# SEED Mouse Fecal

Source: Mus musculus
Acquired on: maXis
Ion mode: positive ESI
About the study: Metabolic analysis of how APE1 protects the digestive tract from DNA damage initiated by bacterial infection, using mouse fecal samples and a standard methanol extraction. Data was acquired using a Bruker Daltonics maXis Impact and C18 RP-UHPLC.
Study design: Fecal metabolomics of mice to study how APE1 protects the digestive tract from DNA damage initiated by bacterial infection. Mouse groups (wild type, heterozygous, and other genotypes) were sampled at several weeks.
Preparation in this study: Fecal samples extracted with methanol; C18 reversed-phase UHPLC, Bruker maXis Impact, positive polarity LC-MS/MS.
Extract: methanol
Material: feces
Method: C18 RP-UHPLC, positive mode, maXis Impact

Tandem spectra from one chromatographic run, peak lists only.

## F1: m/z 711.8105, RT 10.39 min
# m/z (Th)	RA
99.0789	14
108.0846	14
115.0730	21
117.0899	31
123.0402	30
137.0558	22
157.1190	16
175.1319	26
181.0837	17
186.1221	14
195.0982	19
197.0773	17
209.0776	18
233.1706	27
255.1165	17
329.1542	17
380.2442	16
388.2365	14
389.2477	18
403.1866	15
409.2640	16
417.2620	15
438.2859	15
446.2827	15
447.2876	26
467.3052	23
475.3011	29
504.3204	17
505.3266	23
533.3452	19
563.3700	16
621.4098	20
679.4539	28
695.4485	17
711.8074	1000

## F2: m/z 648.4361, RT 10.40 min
# m/z (Th)	RA
99.0796	12
117.0900	33
123.0411	22
137.0560	14
175.1303	21
181.0821	16
197.0763	14
211.0938	13
233.1721	16
255.1182	12
313.1960	14
329.1527	22
331.2071	15
351.2247	15
371.2379	10
380.2430	35
389.2477	42
409.2639	35
409.7633	18
429.2790	12
438.2831	35
438.7886	14
447.2905	57
448.2952	16
467.3066	26
467.8079	18
496.3261	23
503.3174	10
505.3287	33
506.3363	10
525.3455	15
554.3624	11
563.3729	39
621.4152	46
622.4171	12
648.4357	1000

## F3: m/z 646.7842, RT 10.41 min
# m/z (Th)	RA
117.0894	555
123.0399	566
137.0561	317
175.1320	349
181.0813	211
186.1218	379
197.0775	378
233.1747	325
237.1075	227
255.1180	274
313.1952	367
329.1539	498
331.2074	301
371.2380	343
380.2439	664
389.2476	985
409.2640	918
409.7640	202
429.2760	233
438.2847	746
438.7841	287
447.2885	1000
448.2917	280
467.3067	665
467.8073	239
496.3239	539
496.8288	385
505.3297	810
525.3460	425
525.8506	241
554.3688	252
563.3728	789
564.3748	237
621.4145	924
622.4133	279
643.5258	211

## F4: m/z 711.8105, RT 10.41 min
# m/z (Th)	RA
99.0796	13
117.0901	28
123.0398	27
157.1197	20
175.1315	28
181.0822	16
197.0768	14
233.1730	14
237.1090	14
329.1552	17
380.2408	15
388.2411	16
389.2474	21
409.2612	16
417.2609	20
424.2668	12
431.2764	12
438.2846	18
446.2797	23
447.2872	25
463.2839	13
467.3032	13
475.3026	23
475.8017	12
504.3214	14
505.3306	23
525.3411	12
533.3430	18
562.3646	12
563.3693	13
621.4134	18
637.4073	13
679.4559	16
695.4528	17
711.8087	1000

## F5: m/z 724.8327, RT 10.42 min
# m/z (Th)	RA
117.0903	1000
123.0410	829
175.1312	747
181.0811	352
233.1719	499
237.1071	375
329.1547	356
333.1868	502
381.2292	374
389.2485	639
391.2307	352
409.2638	441
410.2545	761
438.2867	466
439.2770	657
447.2865	657
449.2703	503
467.3053	381
468.2940	744
468.7974	354
496.3236	356
497.3132	483
505.3274	612
526.3408	567
555.3563	559
563.3731	603
621.4117	682
679.4531	608
681.4329	394
721.1423	373
721.4741	806
721.8118	517

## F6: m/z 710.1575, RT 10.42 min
# m/z (Th)	RA
81.0302	348
99.0796	383
115.0740	464
117.0897	779
123.0403	609
157.1205	476
175.1315	775
181.0810	350
193.0821	357
209.0773	365
233.1734	596
329.1555	573
359.2191	370
380.2412	474
388.2407	447
389.2479	641
409.2619	477
417.2596	582
438.2812	375
446.2801	421
447.2900	1000
467.3058	406
475.3024	599
504.3218	421
505.3287	648
521.3271	330
525.3489	330
533.3436	460
563.3687	631
579.3686	369
621.4100	704
637.4080	439
679.4570	743
695.4555	486

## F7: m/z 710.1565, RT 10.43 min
# m/z (Th)	RA
99.0794	508
115.0740	752
117.0903	1000
123.0402	944
137.0556	443
157.1214	494
175.1315	788
181.0817	464
197.0779	448
255.1181	407
329.1562	454
347.2018	617
380.2433	535
388.2422	494
389.2492	856
405.2432	827
409.2652	533
417.2614	571
438.2833	680
446.2812	629
446.7844	456
447.2876	826
463.2849	511
467.3024	526
475.3007	934
496.3271	475
504.3225	877
504.8226	521
505.3301	810
521.3259	437
533.3422	563
562.3641	421
563.3735	805
621.4124	579
679.4579	802
695.4512	535

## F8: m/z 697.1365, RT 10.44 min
# m/z (Th)	RA
99.0792	20
117.0896	31
123.0409	41
137.0561	24
157.1199	18
175.1320	29
181.0809	26
193.0816	16
195.0982	16
197.0764	24
209.0769	21
233.1732	19
253.1024	18
255.1189	32
329.1546	19
361.2178	16
366.2271	18
389.2476	32
395.2485	21
409.2635	19
419.2578	19
424.2706	19
438.2834	24
447.2903	36
453.2886	22
482.3110	25
482.8102	19
505.3306	32
511.3314	19
540.3510	16
563.3738	20
621.4160	28
679.4551	21
697.1337	1000

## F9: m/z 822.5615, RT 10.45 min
# m/z (Th)	RA
117.0898	35
157.1196	24
175.1320	31
380.2430	39
389.2484	29
409.2643	54
409.7659	22
438.2857	68
438.7850	34
447.2914	43
467.3053	68
467.8072	41
496.3252	62
496.8277	30
505.3295	29
525.3472	64
525.8497	24
554.3661	51
554.8648	31
563.3724	30
583.3888	43
583.8881	24
612.4081	27
612.9092	23
621.4160	30
641.4297	23
679.4552	25
737.4993	33
795.5367	42
818.8740	172
819.2087	384
819.5419	259
819.8770	157
820.2108	70
820.5419	37
822.5602	1000

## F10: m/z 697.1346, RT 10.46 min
# m/z (Th)	RA
87.0440	13
99.0790	19
115.0744	15
117.0900	35
123.0403	18
137.0561	16
175.1312	23
181.0804	14
186.1223	13
197.0767	17
209.0762	17
237.1091	13
255.1196	16
351.2216	13
361.2175	14
380.2451	14
389.2465	31
395.2474	23
409.2628	17
419.2582	20
424.2695	28
424.7702	13
438.2837	23
447.2907	27
453.2901	22
453.7927	14
467.3047	14
477.2998	18
482.3103	23
505.3292	21
535.3430	16
563.3755	20
621.4151	23
651.4207	15
679.4534	19
697.1336	1000

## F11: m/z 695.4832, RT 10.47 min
# m/z (Th)	RA
117.0896	700
123.0404	320
137.0561	309
175.1320	395
197.0764	422
313.1928	244
329.1543	244
361.2166	301
366.2274	333
380.2440	279
389.2459	374
395.2460	346
409.2641	250
409.7658	279
419.2625	259
424.2690	436
438.2863	334
447.2904	591
453.2898	425
467.3034	257
477.2997	248
482.3091	348
496.3268	248
505.3338	447
511.3312	360
563.3721	356
569.3758	247
593.3832	354
621.4164	391
651.4257	302
679.4574	410
691.9604	445
692.2094	679
692.4617	1000
692.7151	367
692.9617	309

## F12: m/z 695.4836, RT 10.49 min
# m/z (Th)	RA
115.0740	282
117.0902	666
123.0409	419
175.1319	305
195.0997	282
197.0775	326
209.0780	343
351.2209	349
361.2173	276
389.2509	529
395.2471	514
409.2648	487
419.2599	385
424.2704	426
424.7735	270
438.2864	548
447.2912	570
453.2863	441
467.3074	398
477.2970	326
482.3115	331
496.3251	285
505.3346	426
511.3302	467
525.3480	265
535.3435	307
563.3725	428
569.3755	281
593.3831	333
621.4196	459
679.4539	533
691.9628	512
692.2120	799
692.4628	1000
692.7119	541
692.9666	286

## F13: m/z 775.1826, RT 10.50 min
# m/z (Th)	RA
99.0799	15
117.0892	17
123.0404	19
133.0860	13
137.0566	12
175.1315	18
195.0978	15
197.0785	19
209.0758	12
237.1081	12
255.1195	17
367.2163	13
380.2426	11
389.2493	13
409.2639	13
425.2579	13
438.2827	11
447.2885	18
461.2899	13
467.3058	12
483.3029	17
505.3275	11
512.3217	13
541.3397	12
563.3722	17
621.4136	11
679.4598	16
737.4977	19
772.5137	14
772.7618	22
773.0117	12
773.2625	17
773.3770	12
773.5199	12
773.6018	11
775.1834	1000

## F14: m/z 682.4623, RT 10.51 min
# m/z (Th)	RA
99.0802	19
117.0903	41
123.0399	51
137.0560	28
175.1311	33
181.0825	26
193.0831	25
197.0770	18
209.0754	28
223.0941	17
233.1732	20
237.1078	27
255.1200	22
329.1546	28
380.2474	20
381.1859	20
389.2481	30
402.2573	18
409.2663	29
431.2772	40
433.2755	32
438.2840	31
447.2924	32
460.2973	21
467.3067	28
491.3184	23
496.3270	18
505.3318	33
547.3574	17
607.4001	18
621.4131	26
665.4424	20
679.4542	27
680.9562	98
682.4590	1000

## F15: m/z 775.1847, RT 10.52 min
# m/z (Th)	RA
99.0810	14
117.0906	28
123.0404	23
137.0570	16
157.1209	15
175.1318	22
186.1232	12
197.0769	12
233.1748	12
255.1178	20
267.1198	13
329.1546	12
363.1978	12
367.2144	12
389.2513	14
396.2412	15
397.1802	12
409.2638	15
425.2602	18
438.2816	16
454.2828	22
467.3056	13
483.2997	19
505.3329	16
512.3210	21
541.3414	19
563.3719	18
570.3634	12
599.3830	21
621.4154	19
679.4559	16
737.4987	17
769.4862	13
772.5074	18
773.0067	14
775.1839	1000

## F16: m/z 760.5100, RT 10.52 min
# m/z (Th)	RA
99.0796	18
115.0736	13
117.0897	23
123.0409	21
133.0859	13
137.0564	13
157.1210	12
175.1315	19
181.0825	18
195.0981	15
197.0786	22
209.0751	13
233.1745	13
255.1216	18
329.1562	11
387.1981	10
403.1915	15
403.2445	11
409.2688	14
415.1880	10
438.2874	10
453.2863	10
461.2928	14
467.3069	15
490.3106	15
490.8122	10
505.3325	12
519.3295	15
563.3716	13
577.3718	12
621.4195	9
679.4623	14
723.4857	10
725.4689	9
737.4984	16
760.5078	1000

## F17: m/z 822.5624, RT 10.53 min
# m/z (Th)	RA
117.0903	36
157.1209	20
175.1312	31
186.1230	23
233.1741	19
351.2230	24
380.2440	30
380.7439	20
389.2487	26
409.2649	44
409.7644	20
438.2860	64
438.7854	26
447.2892	35
467.3072	76
467.8074	31
496.3269	61
496.8298	35
505.3365	22
525.3478	50
525.8494	27
554.3651	40
554.8702	27
563.3735	18
583.3881	28
583.8878	21
612.4083	29
641.4290	27
679.4545	29
737.4995	30
795.5383	37
818.8762	28
819.2113	50
819.5441	40
819.8760	23
822.5624	1000

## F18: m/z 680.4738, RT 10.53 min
# m/z (Th)	RA
117.0897	797
123.0407	796
175.1323	660
197.0754	605
211.0924	507
329.1531	410
375.2333	601
380.2423	535
389.2489	536
402.2542	430
409.2620	633
409.7650	396
431.2779	807
433.2750	532
438.2874	577
438.7827	427
447.2924	1000
460.2979	640
467.3047	613
467.8063	401
489.3156	563
491.3157	412
505.3328	541
518.3392	444
525.3478	450
549.3577	402
563.3698	436
621.4158	523
665.4439	590
678.4405	950
678.6909	832
678.9465	703

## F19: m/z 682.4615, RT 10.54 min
# m/z (Th)	RA
117.0897	33
123.0406	29
137.0567	16
157.1216	16
175.1315	18
193.0815	16
197.0778	22
209.0759	14
375.2351	20
380.2446	16
389.2489	25
402.2566	21
409.2654	19
431.2807	22
433.2741	17
438.2881	18
447.2913	24
460.3008	20
467.3063	17
489.3146	16
491.3163	14
496.3311	20
505.3333	20
547.3635	15
549.3579	18
563.3737	17
607.4007	18
621.4155	20
665.4446	22
679.4548	32
680.9517	55
682.4607	1000

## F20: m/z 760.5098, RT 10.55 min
# m/z (Th)	RA
89.0597	11
99.0802	17
115.0748	12
117.0905	22
123.0402	16
137.0569	11
157.1216	23
175.1331	17
197.0779	14
209.0757	11
233.1740	13
255.1199	12
377.2133	11
380.2453	13
389.2468	16
403.1952	11
403.2495	16
409.2639	15
431.2767	11
432.2651	18
433.2729	12
438.2841	16
438.7905	11
447.2898	14
461.2877	18
467.3062	16
490.3091	19
505.3294	17
519.3345	14
548.3506	19
563.3764	14
679.4518	13
725.4640	11
737.5038	14
738.5023	11
760.5086	1000

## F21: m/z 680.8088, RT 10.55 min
# m/z (Th)	RA
117.0898	1000
123.0417	711
157.1201	461
175.1314	853
181.0816	529
197.0780	492
209.0772	539
255.1188	491
373.2348	653
375.2342	608
380.2436	552
389.2485	743
402.2562	722
409.2622	952
431.2765	738
433.2757	605
438.2875	734
438.7854	583
447.2921	876
460.3005	534
467.3047	745
489.3215	678
491.3152	588
505.3313	787
518.3401	543
549.3576	475
554.3728	489
563.3750	498
607.3986	614
621.4142	504
665.4409	639
678.4432	581
678.6919	576
678.9421	864

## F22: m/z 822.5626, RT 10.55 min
# m/z (Th)	RA
99.0801	23
117.0903	38
157.1211	23
175.1320	28
186.1225	23
233.1748	20
351.2242	19
380.2443	34
389.2510	26
409.2649	55
438.2856	56
438.7899	29
447.2928	32
467.3066	64
467.8108	34
496.3293	57
496.8289	39
505.3327	22
525.3483	67
525.8502	42
554.3702	47
554.8686	28
563.3795	22
583.3878	41
583.8909	25
612.4136	28
612.9113	21
621.4139	20
641.4287	19
679.4587	25
737.4977	37
795.5425	30
818.8744	20
819.2102	21
819.5451	17
822.5632	1000

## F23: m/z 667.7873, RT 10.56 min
# m/z (Th)	RA
99.0796	19
117.0905	40
123.0400	20
175.1321	18
181.0826	21
209.0779	19
233.1742	21
255.1188	19
329.1540	24
331.2068	22
351.2198	23
380.2440	29
389.2505	53
409.2638	42
438.2857	44
438.7874	22
447.2893	47
467.3055	38
467.8086	20
496.3278	40
496.8322	24
505.3310	26
506.3332	18
525.3483	23
525.8481	21
554.3693	19
563.3722	37
621.4164	36
667.7845	1000

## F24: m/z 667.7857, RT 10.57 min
# m/z (Th)	RA
117.0903	30
123.0408	22
137.0568	15
175.1319	28
181.0820	17
186.1232	14
233.1742	21
255.1202	16
313.1974	20
351.2224	22
380.2450	25
389.2483	45
409.2649	38
409.7651	20
438.2869	52
438.7864	22
447.2922	60
467.3065	45
467.8091	26
496.3271	27
496.8309	17
505.3319	41
525.3497	30
525.8486	15
554.3709	21
554.8709	14
563.3749	31
564.3790	14
621.4167	45
667.7849	1000

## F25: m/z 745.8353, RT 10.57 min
# m/z (Th)	RA
99.0811	15
115.0757	11
117.0902	20
123.0407	12
137.0557	11
157.1208	14
175.1335	16
181.0826	14
197.0773	11
233.1734	16
255.1190	14
329.1557	11
380.2454	12
381.2360	11
389.2487	14
409.2636	13
410.2582	15
438.2863	19
439.2759	23
439.7796	13
447.2879	17
467.3004	11
468.2965	25
475.3060	11
489.3195	12
496.3246	13
497.3204	16
505.3308	16
526.3407	15
621.4150	12
679.4600	12
681.4384	14
737.5012	20
739.4771	10
743.6135	16
745.8340	1000

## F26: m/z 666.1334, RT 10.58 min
# m/z (Th)	RA
117.0903	558
123.0406	349
157.1205	274
175.1324	447
181.0830	261
195.0984	284
313.1984	314
329.1550	236
331.2103	302
351.2240	263
371.2399	277
380.2437	647
380.7476	241
389.2486	659
409.2645	685
409.7654	354
438.2864	745
438.7871	399
447.2928	1000
467.3059	643
467.8104	265
496.3296	545
496.8310	395
505.3328	771
525.3514	457
525.8499	275
554.3676	253
563.3736	613
583.3889	240
621.4138	784

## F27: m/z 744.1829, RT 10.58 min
# m/z (Th)	RA
115.0741	316
117.0902	765
123.0414	387
137.0559	360
157.1216	532
175.1317	533
195.0981	287
253.1036	330
255.1192	372
380.2453	437
389.2510	383
409.2632	392
410.2597	397
438.2851	424
439.2751	622
447.2899	494
449.2682	326
467.3058	430
468.2968	513
468.7999	301
496.3268	279
497.3181	385
505.3331	375
526.3361	474
526.8365	299
555.3628	331
563.3696	392
621.4178	375
623.3950	280
679.4624	529
681.4425	352
737.4984	456
739.4783	332
740.4877	1000
740.8199	461
741.1546	340

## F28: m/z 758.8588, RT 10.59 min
# m/z (Th)	RA
99.0798	684
115.0742	697
117.0897	941
123.0402	652
133.0846	563
137.0564	605
151.0832	502
157.1205	463
175.1327	657
177.1139	493
181.0825	512
186.1223	523
197.0780	837
233.1752	441
237.1073	453
255.1185	549
377.2132	490
389.2496	578
403.2450	596
409.2645	743
432.2672	584
438.2862	935
447.2914	963
461.2888	682
467.3081	611
490.3102	1000
505.3298	562
519.3303	625
548.3504	769
563.3746	478
621.4142	799
679.4575	717
725.4682	531
737.4971	799
755.1647	446
755.5013	621

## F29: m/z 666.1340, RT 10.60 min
# m/z (Th)	RA
99.0798	196
117.0902	646
123.0410	255
175.1319	402
181.0818	209
186.1237	224
237.1085	202
313.1985	283
329.1559	195
351.2208	281
371.2391	248
380.2454	446
380.7470	281
389.2490	733
409.2672	752
409.7669	237
438.2870	719
438.7890	400
447.2915	1000
467.3067	808
467.8086	345
496.3271	564
496.8303	276
505.3338	670
506.3333	212
525.3468	444
525.8488	228
554.3687	243
563.3738	689
621.4158	564
622.4229	250

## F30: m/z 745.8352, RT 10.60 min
# m/z (Th)	RA
87.0442	11
115.0744	13
117.0902	17
123.0402	17
157.1219	11
175.1327	19
195.0979	10
329.1544	12
380.2402	16
389.2482	12
391.2314	11
409.2659	14
409.7667	10
410.2579	19
438.2860	18
439.2754	22
439.7770	14
447.2897	19
467.3050	15
468.2965	20
496.3258	12
497.3197	17
497.8170	12
505.3280	14
507.3117	11
526.3372	17
526.8386	12
555.3613	15
563.3767	12
584.3813	12
621.4151	14
679.4586	17
737.4998	20
739.4786	16
743.6153	15
745.8340	1000

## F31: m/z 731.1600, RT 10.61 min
# m/z (Th)	RA
99.0787	16
117.0901	33
123.0408	19
137.0554	15
157.1218	13
175.1320	26
197.0769	13
209.0770	14
329.1556	14
347.2020	14
380.2453	13
388.2397	20
389.2475	15
405.2453	16
409.2654	16
417.2621	19
417.7621	12
438.2856	14
446.2837	22
447.2906	21
475.3055	19
496.3272	17
504.3256	18
505.3305	20
533.3433	21
563.3720	19
621.4175	14
637.4129	13
679.4617	16
695.4548	14
728.4849	33
728.7366	75
728.9830	52
729.2339	28
729.4822	15
731.1589	1000

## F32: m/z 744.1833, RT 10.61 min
# m/z (Th)	RA
117.0897	556
123.0411	427
137.0574	641
157.1209	471
175.1319	652
181.0834	403
193.0846	446
209.0762	406
233.1739	417
237.1064	431
371.2379	436
381.2328	379
389.2490	598
409.2656	477
410.2578	522
438.2829	570
439.2773	504
447.2894	645
467.3053	670
468.2972	609
496.3299	597
497.3172	564
505.3336	684
526.3386	676
526.8400	490
555.3616	555
563.3755	580
621.4181	639
679.4564	698
681.4340	405
737.5012	687
739.4859	618
740.4921	1000
740.8262	493
741.1566	380
741.4931	392

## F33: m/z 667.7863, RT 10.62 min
# m/z (Th)	RA
117.0906	27
123.0416	14
175.1322	20
186.1220	10
233.1735	12
313.1973	18
331.2083	14
342.2186	10
351.2232	15
371.2409	13
380.2430	30
380.7477	10
389.2495	36
409.2652	36
409.7678	15
438.2879	36
438.7881	21
447.2926	45
448.2979	13
467.3053	30
467.8098	18
496.3272	29
496.8303	16
505.3331	34
506.3377	14
525.3505	21
525.8530	12
554.3707	11
563.3729	29
621.4181	34
667.7857	1000

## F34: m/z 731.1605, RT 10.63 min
# m/z (Th)	RA
117.0902	20
123.0407	18
133.0851	12
175.1329	14
197.0775	19
329.1553	17
380.2440	11
388.2402	11
389.2508	18
405.2454	13
409.2621	13
409.7672	11
417.2636	21
438.2869	17
446.2852	13
447.2893	20
467.3060	11
475.3019	12
496.3282	17
504.3257	22
504.8246	11
505.3312	14
533.3445	11
533.8508	11
562.3655	15
563.3762	12
621.4174	16
679.4584	12
695.4553	14
728.4872	37
728.7382	56
728.9872	46
729.2394	30
729.4927	12
729.6045	12
731.1594	1000

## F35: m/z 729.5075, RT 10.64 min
# m/z (Th)	RA
117.0904	750
123.0410	1000
157.1225	540
175.1327	896
181.0824	526
255.1197	507
329.1567	483
380.2453	521
388.2400	554
389.2495	842
405.2446	688
409.2662	592
417.2636	792
424.2698	508
438.2891	637
438.7876	456
446.2850	870
447.2943	891
463.2871	536
467.3072	695
475.3050	857
475.8074	483
496.3283	521
504.3260	616
505.3341	796
525.3503	496
533.3463	519
563.3749	789
591.3892	486
621.4105	737
637.4167	476
679.4594	658
695.4550	552
726.1523	526
726.4789	603
727.6180	643

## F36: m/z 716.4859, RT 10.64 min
# m/z (Th)	RA
99.0794	19
117.0901	28
123.0406	31
137.0567	29
157.1220	18
175.1321	23
197.0780	23
233.1747	16
255.1188	15
329.1581	19
361.2169	16
380.2445	21
389.2498	16
395.2490	20
419.2571	18
424.2674	17
438.2885	28
447.2912	32
453.2911	25
467.3062	15
477.3026	17
482.3112	24
496.3290	16
505.3340	22
511.3320	23
540.3557	17
563.3722	22
593.3857	17
621.4203	17
668.1216	16
679.4619	22
709.4673	15
713.6120	16
714.9664	26
716.4847	1000

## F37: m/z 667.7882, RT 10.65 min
# m/z (Th)	RA
117.0907	26
123.0417	14
157.1210	10
175.1330	16
186.1235	11
233.1738	14
313.1975	14
329.1572	9
331.2119	12
351.2244	12
371.2397	11
380.2466	22
380.7477	9
389.2512	32
409.2651	36
409.7688	18
429.2846	9
438.2875	38
438.7889	16
447.2920	37
467.3088	34
467.8103	15
496.3305	25
496.8288	13
505.3335	33
525.3492	19
525.8537	9
554.3716	19
563.3766	31
583.3940	9
621.4193	35
622.4214	12
667.7877	1000

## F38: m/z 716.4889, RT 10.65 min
# m/z (Th)	RA
99.0809	14
115.0760	15
117.0908	27
123.0403	20
137.0578	25
157.1223	14
175.1323	24
181.0835	15
186.1233	18
197.0794	20
209.0785	13
255.1193	24
313.1990	14
361.2226	14
366.2324	19
380.2457	16
395.2517	21
409.2662	24
419.2625	15
424.2694	22
438.2887	21
447.2931	23
453.2919	25
467.3089	19
477.3007	14
482.3135	20
482.8124	19
496.3326	14
505.3373	16
511.3371	20
540.3545	17
563.3791	20
621.4183	19
679.4620	22
709.4683	16
716.4855	1000

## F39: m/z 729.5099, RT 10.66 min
# m/z (Th)	RA
99.0806	603
117.0909	1000
123.0411	791
157.1218	577
175.1324	878
181.0836	526
209.0777	570
233.1754	597
329.1560	528
388.2426	557
389.2483	707
405.2434	605
417.2626	723
438.2900	626
446.2829	915
447.2921	919
467.3093	615
475.3087	842
475.8097	485
496.3289	560
504.3260	905
505.3327	806
525.3486	604
533.3504	660
562.3693	544
563.3730	681
621.4171	736
679.4606	857
685.4359	479
695.4581	602
725.8160	551
726.1501	534
727.6201	848

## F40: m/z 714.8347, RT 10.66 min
# m/z (Th)	RA
117.0911	1000
123.0415	600
137.0564	406
157.1218	353
175.1328	429
195.0987	353
197.0784	458
233.1737	548
255.1205	364
329.1562	363
380.2455	356
389.2518	458
395.2514	457
409.2660	425
419.2615	547
424.2729	542
438.2881	595
447.2923	626
453.2927	606
467.3074	385
477.3026	377
482.3154	631
482.8159	363
496.3279	522
505.3332	457
525.3521	375
540.3569	421
563.3745	458
569.3787	377
583.3915	373
621.4171	353
651.4339	364
667.7903	446
679.4617	367
709.4706	597
